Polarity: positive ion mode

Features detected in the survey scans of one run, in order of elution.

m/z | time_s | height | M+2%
271.006 | 761 | 1.0e5 | -
263.087 | 761 | 1.0e5 | -
344.049 | 761 | 7.2e4 | -
292.988 | 763 | 2.1e5 | -
392.082 | 763 | 6.6e4 | -
221.003 | 763 | 5.5e4 | -
384.053 | 765 | 7.3e4 | -
199.143 | 766 | 5.7e4 | -
314.970 | 766 | 4.1e4 | -
161.129 | 769 | 4.9e5 | -
144.102 | 769 | 2.1e5 | -
424.101 | 769 | 1.6e5 | -
328.057 | 777 | 4.6e5 | 4
344.031 | 777 | 5.9e4 | -
340.063 | 777 | 4.9e4 | -
309.079 | 778 | 1.7e5 | -
350.039 | 778 | 5.8e4 | -
330.072 | 778 | 4.1e4 | -
231.043 | 778 | 4.1e4 | -
177.033 | 780 | 8.0e4 | -
331.061 | 780 | 4.0e4 | -
548.957 | 789 | 8.1e4 | 30
545.981 | 791 | 1.2e5 | -
988.527 | 791 | 5.9e4 | -
467.108 | 791 | 5.8e4 | -
144.982 | 792 | 4.5e5 | -
548.972 | 792 | 1.4e5 | -
589.985 | 792 | 1.2e5 | 18
545.966 | 792 | 6.3e4 | -
988.410 | 792 | 6.0e4 | -
988.939 | 792 | 5.6e4 | -
565.985 | 792 | 4.9e4 | -
586.994 | 794 | 1.1e5 | 23
988.821 | 794 | 7.8e4 | -
988.765 | 794 | 6.3e4 | -
570.954 | 794 | 5.1e4 | -
562.994 | 794 | 4.6e4 | -
599.065 | 794 | 4.2e4 | -
155.048 | 796 | 7.0e4 | -
566.968 | 796 | 4.4e4 | -
